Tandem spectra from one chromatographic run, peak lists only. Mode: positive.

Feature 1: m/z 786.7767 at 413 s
86.0980 / 409
125.0000 / 876
184.0727 / 10000
184.9616 / 461
185.1674 / 259
502.3299 / 284
524.3714 / 700
603.5349 / 275
784.0907 / 1856

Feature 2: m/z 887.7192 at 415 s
184.0728 / 1146
786.5965 / 10000
787.5979 / 915
788.6089 / 692
827.5948 / 205

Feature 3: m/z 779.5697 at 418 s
184.0735 / 434
388.2951 / 320
389.3010 / 389
391.2750 / 227
627.5271 / 332
638.5549 / 3313
720.5540 / 379
721.5878 / 1681
746.5939 / 184
779.5737 / 10000

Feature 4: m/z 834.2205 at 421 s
184.0734 / 1341
355.0704 / 1295
371.1013 / 1383
629.5529 / 1440
651.5322 / 8023
775.5253 / 10000
812.6158 / 1063
813.6221 / 1428
814.6226 / 755
834.2167 / 5143

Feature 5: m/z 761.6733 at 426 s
125.0004 / 245
184.0740 / 10000
185.0771 / 3668
186.0788 / 1380
743.6314 / 676
759.2191 / 345

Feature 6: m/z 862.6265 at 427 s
184.0735 / 1049
761.6407 / 69
762.5992 / 1069
763.6008 / 762
803.5549 / 71
818.5416 / 51
862.6275 / 10000

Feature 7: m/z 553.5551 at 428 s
252.2684 / 400
253.2721 / 363
264.2693 / 3823
265.2725 / 4163
282.2797 / 578
283.2832 / 666
505.5184 / 338
517.5176 / 1298
535.5280 / 10000

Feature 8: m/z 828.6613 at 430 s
184.0736 / 2058
185.0761 / 204
759.5112 / 200
769.4888 / 308
769.5239 / 244
770.6024 / 10000
796.6226 / 383
807.6371 / 243
810.6787 / 573
818.5935 / 607

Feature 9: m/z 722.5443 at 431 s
579.5338 / 1074
580.5371 / 1534
581.5414 / 10000

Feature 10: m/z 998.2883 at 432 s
281.0512 / 512
341.0181 / 502
355.0698 / 1605
371.1013 / 1851
429.0894 / 1356
445.1199 / 1256
503.1079 / 697
519.1364 / 262
963.2439 / 1373
998.2880 / 10000

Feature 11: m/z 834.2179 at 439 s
223.0634 / 392
266.9994 / 363
281.0508 / 736
341.0182 / 615
355.0703 / 2847
371.1014 / 3569
429.0887 / 1202
445.1196 / 1484
775.5776 / 554
834.2181 / 10000

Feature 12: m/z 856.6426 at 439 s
184.0733 / 1006
673.5206 / 59
739.6277 / 55
796.6290 / 85
797.5244 / 137
797.6170 / 94
798.6330 / 2737
856.6399 / 10000

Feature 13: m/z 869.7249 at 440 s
184.0729 / 1517
782.5689 / 279
810.5758 / 271
811.5972 / 1000
811.6650 / 10000

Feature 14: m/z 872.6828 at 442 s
184.0729 / 1202
814.6316 / 10000

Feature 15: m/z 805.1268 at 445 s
184.0715 / 9246
746.6031 / 2063
762.5621 / 2625
773.6422 / 10000
777.5355 / 2333
788.6109 / 2409
795.6384 / 8026
796.6429 / 3327
799.6610 / 4376
805.1271 / 8537

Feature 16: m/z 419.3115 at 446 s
71.0874 / 484
149.0226 / 1967
162.9501 / 504
222.0240 / 535
250.2525 / 398
275.1540 / 1072
336.1696 / 395
336.1877 / 395
410.3090 / 1164
419.3132 / 10000

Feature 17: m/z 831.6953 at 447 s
184.0734 / 6191
185.0773 / 270
773.6486 / 10000

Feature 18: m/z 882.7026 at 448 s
184.0726 / 695
765.6389 / 753
783.6376 / 207
822.6540 / 461
824.6486 / 10000
882.6973 / 3384

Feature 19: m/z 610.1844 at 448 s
147.0658 / 589
221.0843 / 2622
266.9994 / 2129
281.0513 / 2749
355.0697 / 10000
400.9851 / 1528
415.0367 / 1160
489.0554 / 621
577.1253 / 725
610.1813 / 9141

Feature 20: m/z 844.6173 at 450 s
184.0730 / 575
369.3529 / 282
646.6129 / 165
664.6241 / 948
682.6310 / 2539
785.5425 / 1039
786.6000 / 5181
844.6237 / 10000

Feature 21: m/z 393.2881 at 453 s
113.1354 / 686
149.0231 / 8486
150.0277 / 10000
151.0290 / 5879
167.0338 / 1169
168.0385 / 1222
169.0408 / 824
281.1711 / 2434
310.1828 / 1255
393.2914 / 8071

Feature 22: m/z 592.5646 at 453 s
236.2340 / 518
262.2512 / 3459
264.2705 / 670
280.2618 / 466
556.5402 / 748
574.5535 / 10000
592.5660 / 3069

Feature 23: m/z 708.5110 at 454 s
439.2026 / 537
495.2647 / 2411
551.3286 / 3284
607.3906 / 5156
663.4526 / 10000
708.5101 / 9995

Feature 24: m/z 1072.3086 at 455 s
281.0519 / 1167
341.0183 / 1025
355.0698 / 3369
371.1014 / 3794
429.0884 / 2786
445.1202 / 3125
503.1077 / 1613
519.1388 / 698
1037.2679 / 3296
1072.3021 / 10000

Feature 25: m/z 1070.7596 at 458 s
607.3833 / 764
630.6243 / 622
663.4492 / 10000
680.4720 / 4148
680.5005 / 1616
787.6561 / 695
813.6977 / 501
1010.6329 / 1772
1010.6688 / 984
1070.7661 / 1757

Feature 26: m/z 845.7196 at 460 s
184.0730 / 1559
787.6683 / 10000
845.7202 / 1963

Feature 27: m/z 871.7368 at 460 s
184.0731 / 1506
813.6838 / 10000
871.7372 / 1727

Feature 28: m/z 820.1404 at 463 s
184.0742 / 289
604.6041 / 142
612.6050 / 124
613.6088 / 117
630.6187 / 125
636.6240 / 116
760.6171 / 170
761.5757 / 117
790.6131 / 484
820.1487 / 10000

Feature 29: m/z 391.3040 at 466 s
71.0882 / 323
113.1350 / 214
149.0239 / 10000
167.0348 / 1349
261.1492 / 216
279.1610 / 778

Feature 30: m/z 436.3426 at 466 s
113.1295 / 665
149.0239 / 5664
167.0274 / 551
167.0419 / 624
261.1427 / 715
279.1543 / 1187
353.1821 / 572
391.2860 / 6660
419.3081 / 1130
436.3435 / 10000

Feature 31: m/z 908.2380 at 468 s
266.9992 / 197
281.0516 / 558
297.0834 / 251
341.0180 / 567
355.0699 / 1877
371.1017 / 2302
429.0880 / 1098
445.1199 / 1519
850.6649 / 283
908.2366 / 10000

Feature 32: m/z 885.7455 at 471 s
184.0732 / 1129
606.6105 / 300
768.6608 / 758
786.6671 / 219
825.6714 / 321
827.6917 / 10000

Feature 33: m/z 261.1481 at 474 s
98.9758 / 10000
140.0039 / 4371
158.9923 / 2902
159.0301 / 1877
160.0032 / 2396
160.0379 / 2496
184.0740 / 1469
201.0415 / 2688
219.0931 / 1603
226.1773 / 1629

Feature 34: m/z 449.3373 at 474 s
59.0630 / 5605
162.9465 / 153
350.3425 / 254
366.1939 / 122
411.3214 / 303
420.3209 / 1177
428.8109 / 165
449.3379 / 10000

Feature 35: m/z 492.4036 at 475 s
100.1146 / 426
101.1153 / 506
102.1288 / 10000
149.0223 / 609
307.1113 / 689
363.1699 / 2109
419.2355 / 771
433.3236 / 546
475.3066 / 2076
492.4018 / 6255

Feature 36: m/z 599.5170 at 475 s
59.0629 / 1901
231.0941 / 303
231.1075 / 129
314.2735 / 60
564.5176 / 423
581.5044 / 82
582.5600 / 82
597.5729 / 83
599.5109 / 10000

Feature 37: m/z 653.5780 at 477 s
59.0633 / 2231
355.3232 / 661
436.3494 / 333
492.4085 / 327
576.5624 / 560
577.5801 / 531
617.5905 / 305
618.5498 / 667
635.6204 / 2153
653.5782 / 10000

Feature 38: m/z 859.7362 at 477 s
184.0736 / 1497
801.6846 / 10000

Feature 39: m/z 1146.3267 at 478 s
281.0518 / 862
341.0184 / 787
355.0701 / 2450
371.1018 / 2783
429.0891 / 2472
445.1210 / 2357
503.1079 / 1152
519.1395 / 567
1111.2899 / 3142
1146.3236 / 10000

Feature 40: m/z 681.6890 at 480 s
59.0634 / 1259
88.1132 / 2296
495.2597 / 561
496.2718 / 1540
552.3367 / 1846
576.5694 / 1145
594.5805 / 675
608.3944 / 2964
664.4564 / 10000
681.6836 / 8531

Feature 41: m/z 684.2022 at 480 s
207.0322 / 1208
221.0844 / 2251
266.9990 / 983
281.0515 / 1517
295.1035 / 694
341.0176 / 4773
355.0699 / 4727
400.9845 / 1026
429.0880 / 8765
684.2000 / 10000

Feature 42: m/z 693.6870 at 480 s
236.2383 / 2211
321.2107 / 1127
558.5594 / 916
576.5706 / 10000
578.5259 / 410
594.5786 / 4116
633.4563 / 429
647.5455 / 650
675.5130 / 443
693.6787 / 5486

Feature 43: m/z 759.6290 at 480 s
184.0719 / 10000
185.0735 / 1289
600.6024 / 2116
618.6172 / 9017
741.6257 / 1528
757.1187 / 396

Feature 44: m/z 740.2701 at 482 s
74.0978 / 2548
282.2809 / 1027
309.2834 / 566
369.3525 / 1113
370.3585 / 650
371.1806 / 651
414.2704 / 1162
577.5125 / 1546
599.4974 / 1536
740.2607 / 10000

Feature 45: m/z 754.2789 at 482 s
88.1135 / 3022
369.3467 / 803
481.3945 / 930
577.5211 / 825
613.5373 / 376
669.5962 / 296
696.5549 / 302
696.5983 / 793
719.6110 / 1052
754.2784 / 10000

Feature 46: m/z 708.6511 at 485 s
88.1135 / 6904
439.1953 / 1178
495.2730 / 1236
551.3218 / 2593
603.5899 / 2944
607.3969 / 2721
663.4392 / 1474
663.4687 / 3189
691.6348 / 986
708.6469 / 10000

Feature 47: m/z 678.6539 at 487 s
59.0639 / 751
369.3529 / 527
379.2954 / 611
381.2955 / 496
461.3690 / 533
573.4749 / 469
580.5304 / 2024
661.5561 / 471
661.6650 / 504
678.6452 / 10000

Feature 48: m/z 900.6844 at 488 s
86.0978 / 163
184.0727 / 428
198.0895 / 146
717.6153 / 201
829.7167 / 222
837.6683 / 131
840.6829 / 257
841.6015 / 798
842.7157 / 1042
900.6759 / 10000

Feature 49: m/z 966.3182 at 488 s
281.0540 / 1217
341.0172 / 1195
357.0651 / 742
371.1007 / 2191
429.0795 / 2073
503.1122 / 1056
837.6861 / 1249
838.6754 / 2272
879.7083 / 2269
966.3041 / 10000

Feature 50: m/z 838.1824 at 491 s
654.6140 / 6416
655.6175 / 2294
778.6066 / 10000
779.6096 / 4880
838.1825 / 2686

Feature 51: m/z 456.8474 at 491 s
162.9461 / 1506
222.0161 / 1182
264.2689 / 1166
406.3359 / 533
418.3209 / 1931
418.8181 / 1284
427.3241 / 10000
427.8279 / 3894
436.3056 / 1519
456.8445 / 4338

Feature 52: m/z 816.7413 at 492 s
125.0000 / 538
184.0727 / 10000
185.0757 / 3981
798.6910 / 2010
814.0896 / 956

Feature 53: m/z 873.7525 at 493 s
184.0729 / 1426
786.6014 / 243
815.6966 / 10000
873.7448 / 2358

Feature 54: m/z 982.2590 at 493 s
281.0508 / 447
297.0829 / 197
341.0174 / 481
355.0691 / 1528
371.1011 / 1960
429.0882 / 920
445.1197 / 1340
503.1064 / 195
519.1374 / 297
982.2535 / 10000

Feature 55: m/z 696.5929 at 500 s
100.1138 / 1136
363.3060 / 809
369.3485 / 4343
381.3118 / 752
511.2397 / 1005
579.5323 / 422
581.5426 / 6401
623.3648 / 544
679.4357 / 1871
696.6025 / 10000

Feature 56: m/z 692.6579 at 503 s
59.0635 / 526
307.1870 / 451
369.3539 / 2374
577.5262 / 635
593.5989 / 424
630.6088 / 437
657.5562 / 510
674.6381 / 839
675.5306 / 969
692.6580 / 10000

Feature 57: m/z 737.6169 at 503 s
88.1133 / 1014
369.3566 / 1899
370.3551 / 1840
579.5346 / 1169
631.6339 / 592
632.6255 / 1052
636.6207 / 522
702.5673 / 1401
720.5638 / 1016
737.6073 / 10000

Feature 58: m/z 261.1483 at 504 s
98.9758 / 10000
99.9780 / 2793
140.0006 / 3436
141.0019 / 2321
141.0455 / 1161
159.0315 / 2783
160.0063 / 2543
160.0450 / 1484
201.0606 / 1386
244.1316 / 1221

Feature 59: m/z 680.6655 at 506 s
59.0632 / 1295
381.2979 / 330
383.3151 / 568
463.3746 / 269
519.4364 / 235
575.4985 / 279
604.5988 / 414
607.3906 / 281
663.4532 / 963
680.6630 / 10000

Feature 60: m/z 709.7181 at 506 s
88.1136 / 3125
264.2690 / 305
586.5825 / 69
604.6012 / 1938
622.6107 / 920
632.6220 / 96
709.7158 / 10000

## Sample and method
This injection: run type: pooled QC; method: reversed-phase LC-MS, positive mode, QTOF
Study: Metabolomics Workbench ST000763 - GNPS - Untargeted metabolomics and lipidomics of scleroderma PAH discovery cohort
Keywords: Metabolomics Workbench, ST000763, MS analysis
